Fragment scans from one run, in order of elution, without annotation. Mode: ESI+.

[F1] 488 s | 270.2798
m/z	abundance
270.2814	100
253.2065	5
179.1834	9
119.0870	5

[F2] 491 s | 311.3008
m/z	abundance
309.1454	89
294.8130	49
294.3200	46
293.2088	71
270.2985	91
270.2735	100
264.2744	49
167.1833	71
128.1403	86
81.0668	91

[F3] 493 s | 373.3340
m/z	abundance
371.2484	10
356.0741	5
355.0751	15
312.2890	19
311.2957	100
311.2489	6
299.0728	4
290.2964	6
285.0127	11
267.2689	5
248.9898	7
233.0713	4
201.1287	7
177.1627	6
133.0127	9
123.1200	9
107.0820	4
85.0977	5

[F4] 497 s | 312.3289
m/z	abundance
312.3258	100
310.3106	10
308.9005	6
296.1093	7
294.2132	8
271.2529	4
239.2359	5
236.8730	7
211.0740	5
197.0664	5
133.0927	8
99.0849	7
86.0608	7
81.0581	4

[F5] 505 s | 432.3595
m/z	abundance
432.3644	6
320.3130	6
299.0710	5
267.0823	5
236.1482	8
213.0071	11
210.9981	7
195.9982	6
194.9940	6
180.9803	5
180.0820	5
179.0155	5
176.0823	5
164.9808	5
145.1058	8
135.0839	5
116.9921	8
98.9837	100

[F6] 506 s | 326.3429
m/z	abundance
326.3438	100
309.2159	3
286.3119	4
284.7932	3
284.2902	10
282.2824	4
243.8752	3
238.8779	4
235.8655	2
231.8612	4
227.0734	4
213.1825	3
209.1214	4
207.2041	4
143.1235	3
109.0972	6
95.0180	4
85.0998	3

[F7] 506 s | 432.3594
m/z	abundance
432.3564	18
430.3834	10
394.1115	8
384.7401	6
301.2153	7
229.0018	6
210.9945	12
197.0192	6
191.1076	8
191.0795	11
189.0934	8
175.1632	8
167.0675	8
150.0959	6
116.9933	13
111.1020	9
98.9840	100
85.0969	7

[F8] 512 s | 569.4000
m/z	abundance
569.4031	100
567.5654	13
566.5779	23
566.4002	18
477.3785	9
330.3422	11
312.3161	10
299.1540	9
283.2666	11
232.1833	17
227.1968	10
227.0195	9
212.9298	12
186.9604	10
175.1331	9
134.9954	11
99.0795	20
87.0381	13

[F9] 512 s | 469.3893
m/z	abundance
469.3854	100
467.5473	4
467.3300	8
466.5223	6
455.8130	5
449.3430	3
445.7886	3
415.4294	2
395.2123	4
392.0056	3
381.3230	3
371.2727	3
347.3916	3
302.1159	3
232.2206	3
225.0688	3
90.0376	3
89.0610	5

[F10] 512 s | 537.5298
m/z	abundance
516.3245	8
418.4059	8
311.2950	12
299.3000	22
284.2781	14
283.2817	20
282.2830	100
256.2611	11
186.1207	9
183.0631	9
155.0721	9
133.0887	9
127.1459	8
118.0897	11
117.0926	17
101.0971	8
89.0576	14
87.0459	16

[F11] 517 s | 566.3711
m/z	abundance
566.3790	100
564.4102	13
564.3589	9
563.8984	10
523.6431	9
383.1434	9
327.3360	13
311.3181	9
310.3137	33
283.2846	18
282.2799	62
282.2526	9
246.2337	9
227.2060	38
181.1604	10
123.1138	10
117.0889	17
96.9919	14

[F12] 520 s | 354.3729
m/z	abundance
354.3756	100
352.3553	5
338.3508	7
335.9408	8
326.9118	9
324.8661	7
321.8353	7
318.8287	6
284.2943	13
261.8576	5
245.0835	5
217.1378	9
199.1330	6
195.1446	5
191.1440	5
161.1310	5
88.1091	7
83.0494	6

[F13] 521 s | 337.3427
m/z	abundance
321.3225	100
317.2641	39
269.2630	40
226.2195	68
221.2301	39
211.1189	33
197.1890	32
181.9647	42
163.1501	44
135.1164	72
123.1145	42
114.0929	44
98.0704	65
97.1017	46
96.0902	68
86.0656	44
83.0848	44
81.0667	40

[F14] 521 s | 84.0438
m/z	abundance
84.0434	100

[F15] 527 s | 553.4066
m/z	abundance
553.4115	100
551.3494	6
300.3056	6
291.2162	6
283.2668	7
282.2865	6
280.2606	6
273.1860	10
235.2424	7
233.1721	9
227.2047	8
215.1421	8
186.1260	15
175.1384	14
146.1147	8
117.0896	14
108.0859	8
81.0307	15

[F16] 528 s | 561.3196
m/z	abundance
561.3259	38
559.3854	100
559.2531	9
458.3034	11
380.2520	9
310.3134	15
291.2178	18
282.2868	12
273.1853	9
256.1763	9
247.8278	8
244.1664	13
202.1718	8
175.1322	10
166.1267	8
157.1025	7
118.0734	7
108.0881	8

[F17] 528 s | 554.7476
m/z	abundance
429.2778	13
390.2541	12
291.2103	9
268.2275	9
244.1648	10
233.1761	24
233.1534	9
231.1606	10
215.1478	33
186.1227	40
176.1363	10
175.1320	49
118.0995	11
117.0909	100
101.0951	13
87.0424	12
83.0835	22
81.0308	16

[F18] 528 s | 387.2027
m/z	abundance
387.2037	100
385.2972	7
385.2558	12
385.2177	9
342.1999	7
341.2000	8
307.1219	8
283.1581	12
279.3043	10
275.1776	6
269.1263	6
265.2119	13
171.0651	8
154.0776	7
149.1337	7
117.9801	8
93.0735	8
85.1007	9

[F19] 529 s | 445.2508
m/z	abundance
443.3371	100
399.2419	37
377.2340	37
369.7996	41
355.8292	42
353.2318	37
325.9911	63
309.6940	39
284.7832	36
270.2349	63
269.1965	34
252.2308	49
246.9494	37
187.1521	66
175.1421	78
169.1130	56
165.0508	46
117.0914	59

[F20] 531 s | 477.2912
m/z	abundance
475.3057	9
474.2996	11
461.2840	9
435.3579	9
422.2338	16
421.2332	12
420.2192	9
419.2541	12
365.1705	26
365.0998	9
363.1799	8
307.1133	7
267.1663	8
253.0417	12
167.0734	7
123.1143	12
98.9832	100
87.0437	9

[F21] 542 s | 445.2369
m/z	abundance
445.2391	100
443.2963	36
427.3706	6
426.3006	5
400.2409	6
360.0283	7
321.2534	6
289.2989	6
241.1880	6
233.1125	6
219.1376	10
219.0143	5
215.1750	6
145.1235	7
145.0354	6
127.0639	5
107.9641	7
85.0651	6

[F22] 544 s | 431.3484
m/z	abundance
431.3549	28
429.3806	7
429.3193	12
429.2841	13
415.2428	3
317.7249	3
267.1653	3
192.1061	3
191.1027	3
175.0785	3
167.0720	15
163.0757	4
121.1041	3
116.9917	5
99.0879	3
98.9846	100
85.0999	3

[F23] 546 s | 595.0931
m/z	abundance
546.3833	16
407.2999	14
389.2475	19
327.3422	19
311.3090	18
310.3119	64
273.1948	13
255.1555	13
239.8582	13
235.1788	13
233.1751	54
186.1201	19
183.2138	16
175.1297	45
118.0934	33
117.0917	100
87.0456	14
81.0308	14

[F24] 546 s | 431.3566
m/z	abundance
429.3727	9
429.3058	12
272.8499	6
267.1734	7
221.1225	7
201.1276	5
191.1077	8
178.0648	5
177.0950	8
167.0671	8
166.0518	5
165.0899	5
165.0562	10
162.0667	7
157.1000	6
151.0746	6
116.9933	12
98.9837	100

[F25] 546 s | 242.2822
m/z	abundance
242.2858	100
199.2263	2
189.1620	2
85.1005	12

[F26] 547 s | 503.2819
m/z	abundance
503.2854	100
501.3287	20
457.2847	9
457.2526	10
429.2743	6
420.7457	5
345.1340	5
339.2685	5
338.2832	8
310.2761	5
301.0088	8
233.1750	9
198.0100	7
131.0530	5
98.9914	11

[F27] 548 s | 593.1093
m/z	abundance
591.3658	20
589.5578	27
389.2457	22
310.3125	64
291.2173	38
283.2690	24
255.1622	23
233.1706	34
221.1565	21
215.1466	29
186.1246	64
176.1377	20
175.1352	90
117.0912	100
117.0721	19
115.0752	25
99.0821	31
81.0319	37

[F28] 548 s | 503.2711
m/z	abundance
501.4556	28
501.3372	100
500.3525	27
488.4582	42
458.2815	25
457.2785	23
410.1055	22
403.2279	27
400.1021	22
399.2436	30
312.2988	29
311.2941	23
270.0155	24
268.2268	36
231.1126	27
219.1441	42
160.9183	25
135.1168	27

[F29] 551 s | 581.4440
m/z	abundance
581.4420	100
531.8821	8
341.3231	8
324.3176	8
324.2883	13
311.2880	7
310.3021	7
303.1566	10
283.2856	12
282.2799	16
229.2007	7
213.1833	7
151.1145	11
146.9344	7
133.0965	7
123.0792	8
109.1004	7
87.0431	7

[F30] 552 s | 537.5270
m/z	abundance
537.5284	16
535.4356	6
468.7956	6
355.0746	8
300.3136	8
299.3098	11
298.3141	10
283.2866	28
282.2812	100
281.2949	14
255.2338	10
251.0488	13
225.0413	12
223.0645	13
203.0648	6
198.9110	12
159.1131	6
115.1090	9

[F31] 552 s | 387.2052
m/z	abundance
387.2014	100
385.2896	20
385.2545	38
385.1812	5
384.3284	7
341.1895	13
339.2173	7
325.2422	5
297.0483	7
283.2637	6
283.1407	5
275.8175	7
265.0290	5
153.1301	6
150.1361	7
141.0880	6
125.0935	5
113.1386	7

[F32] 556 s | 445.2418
m/z	abundance
445.2404	100
443.3345	61
427.2189	6
419.9690	3
399.2140	8
384.3616	6
368.1476	3
339.1405	5
233.1787	5
203.1461	6
175.1354	5
167.0721	5
149.0323	7
117.0869	5
98.9821	8
81.0704	4

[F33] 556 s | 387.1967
m/z	abundance
387.1997	100
385.3365	13
385.2936	29
385.2565	54
385.1565	7
341.1447	7
341.1044	7
339.3366	8
327.2754	8
283.1516	7
269.0898	7
259.1427	9
251.0026	7
235.0975	8
227.0306	9
225.0445	8
189.1651	7
156.1381	7

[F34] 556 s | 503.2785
m/z	abundance
503.2828	100
501.3749	16
501.3413	15
501.1910	6
467.3163	8
459.3632	8
457.2764	7
431.3810	7
430.3517	6
408.2904	7
342.0999	8
312.3080	7
299.0549	8
264.9771	10
263.2048	9
263.0880	9
203.0480	10
85.0987	7

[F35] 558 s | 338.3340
m/z	abundance
321.3166	74
311.1680	65
303.3071	68
294.2478	76
275.2685	65
209.1930	47
195.1555	62
177.1679	82
163.1420	100
152.1039	74
142.1215	82
135.1177	68
107.0873	82
96.0885	68

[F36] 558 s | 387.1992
m/z	abundance
387.1983	100
385.3610	4
385.2990	11
385.2528	18
384.3195	4
372.2614	6
360.8489	10
341.1884	5
340.3392	3
339.3477	12
283.1693	8
283.1464	9
240.2318	3
223.2029	4
223.0653	4
166.9800	3
109.0499	3
83.0823	5

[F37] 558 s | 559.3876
m/z	abundance
559.3821	100
557.3596	10
556.3609	7
543.3474	7
516.3213	11
515.3193	18
498.2501	5
468.0259	8
457.2723	5
395.2379	6
283.2765	9
261.1638	7
236.2464	7
233.0968	5
204.1542	7
133.0856	8
90.9769	5
87.0459	14

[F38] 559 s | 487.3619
m/z	abundance
487.3599	100
485.3522	8
484.4723	15
451.8111	9
369.2982	8
346.1581	5
272.1925	7
222.0155	9
177.9012	7
161.1250	5
120.0894	10
105.0688	11

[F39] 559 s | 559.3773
m/z	abundance
559.3834	100
557.5382	13
556.5440	19
542.4621	9
536.3597	10
532.3961	11
516.3176	9
515.3146	13
333.1959	9
318.3414	12
315.3136	10
310.3007	12
284.8139	10
266.9405	10
196.1228	8
160.1228	9
124.0893	34
87.0439	28

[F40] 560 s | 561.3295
m/z	abundance
559.5140	22
559.3820	74
559.1446	7
544.4562	5
515.2817	5
470.3155	5
381.1839	5
350.9925	6
327.3392	8
310.3091	100
309.3331	7
299.3083	9
289.0939	5
283.2821	5
282.2800	77
229.9476	7
190.1360	5
124.0865	10

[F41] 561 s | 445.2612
m/z	abundance
443.3354	100
443.1683	10
443.1214	6
443.0545	7
429.0917	9
399.2357	41
353.2247	8
189.0921	9
167.0319	9
149.1268	8
149.0211	15
117.0703	7
107.9650	5
85.0945	7

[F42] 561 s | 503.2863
m/z	abundance
503.2822	100
501.3781	12
501.3174	12
500.8939	5
491.3689	5
483.4442	6
457.3046	6
457.2752	5
431.3868	9
285.1955	6
196.1026	5
190.1340	7
187.0605	6
175.1304	5
157.0918	6
134.0239	5
118.0928	5
117.0896	4

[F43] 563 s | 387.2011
m/z	abundance
387.2014	100
385.3484	11
385.2630	16
343.1557	4
341.1972	11
340.3418	4
339.3502	7
330.8377	10
289.1530	4
147.1183	6
127.9735	5
109.1012	4

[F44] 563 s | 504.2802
m/z	abundance
504.2828	100
502.3763	29
502.3409	72
501.8349	25
501.4316	25
501.3557	65
481.2676	32
458.2658	26
457.2797	43
390.3195	37
373.3553	32
255.1965	32
226.8716	29
204.1376	23
201.1057	40
188.9039	29
158.1231	32
89.0590	25

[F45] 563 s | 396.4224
m/z	abundance
396.4233	100
394.2057	3
332.2551	2
328.1279	2
311.1822	2
282.2654	2
277.1075	3
271.2900	4
271.1267	2
256.2597	3
226.1726	2
201.2073	2
195.1156	3
175.1126	2

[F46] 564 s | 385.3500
m/z	abundance
383.2812	100
365.1724	20
341.1947	31
339.3416	42
338.3434	32
338.3027	22
286.7566	22
281.1042	22
259.2373	14
251.2111	27
200.1634	18
191.1838	14
175.1481	16
128.1051	18
128.0662	15
125.0932	22
97.0992	24
95.0871	33

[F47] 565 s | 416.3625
m/z	abundance
416.3668	100
414.2827	7
398.2335	8
341.2959	13
324.1743	7
311.2838	7
284.2658	8
261.1716	8
226.1140	7
204.1840	6
192.1108	13
191.1048	13
190.9011	11
171.0082	8
151.0757	49
135.0799	6
123.0805	9
119.0867	29

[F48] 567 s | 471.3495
m/z	abundance
469.3534	68
469.3229	82
468.4368	71
454.9219	56
448.8288	59
427.3055	47
413.2196	100
390.9840	94
370.7101	53
309.2670	91
302.0887	71
234.2004	82
221.1379	94
172.1108	76
155.0106	59
142.9389	97
127.0574	79
111.0814	88

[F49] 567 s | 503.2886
m/z	abundance
503.2856	100
501.4103	8
501.3633	28
501.3037	9
500.8486	8
500.2774	7
457.2789	21
432.3799	11
400.3867	9
399.2259	5
336.0997	7
335.2889	7
287.8024	7
283.2704	8
242.2348	5
232.2137	9
165.9243	7
89.0588	6

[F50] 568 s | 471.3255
m/z	abundance
471.3292	100
468.4228	10
459.8222	3
456.1579	5
443.3479	4
432.2311	3
349.0540	3
284.8240	3
267.1357	3
251.0474	7
220.8717	3
190.8985	4
189.0676	3
184.2061	4
171.0316	4
141.0554	4
138.1238	3
109.1024	4

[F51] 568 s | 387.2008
m/z	abundance
387.1976	100
385.2591	43
382.8763	4
353.2207	3
341.1950	8
339.3421	10
283.1563	3
225.0457	6
199.0648	6
136.0414	8

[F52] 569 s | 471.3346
m/z	abundance
471.3303	100
469.3778	6
469.2859	7
468.3731	3
468.3046	8
454.3155	3
428.9622	3
425.2876	4
300.0737	4
270.8719	5
214.1569	3
163.1107	3
161.1335	4
119.0867	6
85.1019	6

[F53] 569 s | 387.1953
m/z	abundance
387.2010	100
385.3338	6
385.2632	24
385.2131	4
385.1575	7
368.3609	5
341.1973	19
314.9506	6
295.1876	7
283.2432	5
228.1639	6
225.0435	4
170.1516	5
170.1139	4
97.1009	4
80.9461	5

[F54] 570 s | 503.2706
m/z	abundance
501.3821	69
501.3541	100
501.2993	36
487.2575	31
486.3342	27
457.2731	23
409.1052	41
402.2258	30
372.2499	23
369.1946	27
354.2168	22
319.1538	26
298.9445	30
203.1321	24

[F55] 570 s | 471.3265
m/z	abundance
471.3287	100
469.3585	6
469.3032	5
468.3102	5
423.3242	5
410.3853	5
363.1853	4
305.1843	5
305.1499	4
287.0119	5
283.1687	7
239.0977	5
231.1383	6
212.1208	4
126.0885	6
123.1162	6
117.0896	5
95.0820	8

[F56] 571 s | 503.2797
m/z	abundance
503.2830	100
501.3554	14
500.4520	5
500.3995	4
487.3952	6
486.3612	5
461.2553	5
458.2691	9
457.2619	8
455.9857	5
437.1794	7
423.1187	5
375.2454	5
311.3005	7
241.1528	4
203.0577	9
165.0888	5
140.9620	8

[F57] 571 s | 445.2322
m/z	abundance
443.4594	11
443.3337	100
443.2982	68
443.2643	25
399.2380	39
358.1929	11
353.2276	11
304.0595	9
300.1332	16
295.1687	13
283.1570	11
202.1585	11
189.0928	11
177.1210	14
166.0751	11
149.0216	14
140.0830	11
137.1087	14

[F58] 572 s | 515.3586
m/z	abundance
515.3522	100
513.5091	8
513.4390	3
513.3746	9
512.4752	4
467.2960	4
435.3573	3
388.2694	4
361.8272	3
333.2758	4
260.1279	7
256.2684	4
190.9012	6
98.9862	6
84.0441	5

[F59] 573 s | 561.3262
m/z	abundance
561.3195	78
559.5060	22
559.3830	100
558.5405	8
516.3298	8
457.2739	5
443.6902	7
416.2310	5
363.1859	5
327.3386	6
310.3078	24
296.3060	9
282.2810	23
231.9318	5
225.0839	5
190.8996	5
124.0872	6
87.0432	5

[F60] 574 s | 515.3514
m/z	abundance
515.3559	100
512.4691	6
512.4013	5
470.2830	6
469.3114	7
435.3565	5
309.8069	5
299.0590	5
284.2751	4
271.2484	8
257.2679	4
256.2648	4
222.1116	5
181.9527	6
116.9959	5
114.0822	5
98.9822	4
88.0452	6

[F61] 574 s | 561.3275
m/z	abundance
561.3227	100
559.5090	24
559.3851	71
559.3011	5
558.5068	8
558.4395	4
543.2881	5
521.7569	5
515.3167	8
505.2809	6
443.3031	4
327.3375	8
310.3138	31
299.3075	4
282.2759	22
267.1629	7
262.7861	5
240.2700	8

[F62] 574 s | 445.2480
m/z	abundance
445.2420	100
443.4587	4
443.3354	47
443.2867	18
443.2308	5
401.9720	6
399.2297	10
398.3645	4
339.2204	4
307.1814	4
268.2476	5
247.2835	4
188.1048	3
98.9824	5

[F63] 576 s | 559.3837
m/z	abundance
559.3818	100
557.3656	16
556.4170	5
515.3217	10
511.3864	6
487.3250	4
485.5491	4
335.3239	5
324.2900	4
296.3026	5
280.2282	4
266.2986	6
261.1666	4
203.1278	4
175.1402	5
124.0867	6
119.0810	4
100.0814	5

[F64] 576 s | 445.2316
m/z	abundance
443.3320	100
443.2640	18
442.4341	14
406.2498	6
400.2067	7
399.2404	42
349.2460	7
324.9906	11
322.2354	7
311.2899	9
294.0778	14
239.0952	8
226.1219	9
209.1400	7
175.1473	10
149.0594	9
99.0987	11
87.0422	9

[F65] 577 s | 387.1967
m/z	abundance
387.1998	100
385.2910	11
385.2569	44
369.0505	3
349.8114	5
341.1954	8
340.2268	4
302.9600	6
283.1349	7
254.2419	4
227.2259	4
216.9266	4
212.2019	5
175.1078	4

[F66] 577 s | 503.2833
m/z	abundance
503.2854	100
501.4647	6
501.4364	5
501.3704	18
501.3311	16
485.2966	6
458.2851	5
457.2798	7
457.2385	5
444.2214	7
440.2541	5
411.2647	5
255.2430	8
231.8926	5
227.0917	5
225.1248	5
221.8926	5
193.1063	6

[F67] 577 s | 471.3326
m/z	abundance
471.3307	100
469.3785	4
469.3145	6
468.4275	9
468.3777	7
464.8757	4
451.3622	3
425.3430	5
424.2384	7
405.8098	6
311.1911	4
309.1245	4
298.0372	7
212.2381	3
205.0269	4
187.0317	3
133.0912	7
89.0578	5

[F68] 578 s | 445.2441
m/z	abundance
445.2388	100
443.3378	32
443.2722	6
429.0946	3
427.3379	4
419.3322	4
399.2414	14
376.0107	4
341.1982	4
295.1847	4
208.0358	5
183.2100	4
175.1195	4
159.1180	3
123.0468	4

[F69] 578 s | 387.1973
m/z	abundance
387.1987	100
385.2905	13
385.2529	18
368.3200	3
342.1945	5
341.1960	22
319.1387	4
311.2122	6
310.2701	4
295.1807	5
294.2360	5
286.1461	4
283.1707	3
170.1572	5

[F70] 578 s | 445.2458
m/z	abundance
445.2439	100
443.3355	45
443.2977	43
443.2460	7
438.9633	5
400.2375	5
399.2395	10
359.0437	5
341.2013	4
329.2416	5
255.1568	7
217.1042	4
216.1703	5
203.1813	5
191.1424	5
187.0344	4
178.1000	4
163.1143	7

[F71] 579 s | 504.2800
m/z	abundance
504.2858	100
502.3863	21
502.3117	25
501.3207	32
457.2716	26
355.0774	15
344.4001	16
341.1917	21
319.1354	10
311.1792	10
283.2672	16
213.1825	14
195.1115	15
163.1117	15
121.0271	19
109.0892	16

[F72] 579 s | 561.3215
m/z	abundance
561.3242	100
559.5239	16
559.4615	5
559.3801	97
559.0089	4
558.5208	6
539.7890	5
516.3187	7
515.3381	4
409.8570	4
327.3361	5
310.3138	11
309.3345	4
299.3029	8
282.2796	22
262.2567	4
225.0414	4
199.1430	4

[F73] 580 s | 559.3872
m/z	abundance
559.3833	100
557.3564	10
556.3622	9
556.2528	6
515.3401	9
515.3085	6
506.7303	8
391.0930	5
375.2439	6
366.3205	6
359.1487	7
281.3117	7
227.1636	8
225.0476	6
222.1976	6
215.1843	7
124.0863	9
87.0455	12

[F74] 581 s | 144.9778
m/z	abundance
144.9816	56
133.9612	4
131.9626	42
121.9658	100
104.0427	5

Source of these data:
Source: Homo sapiens
MS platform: maXis
Study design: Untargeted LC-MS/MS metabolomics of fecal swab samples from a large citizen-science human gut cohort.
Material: feces
Extract: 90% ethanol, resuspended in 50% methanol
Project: AmericanGut3K dataset
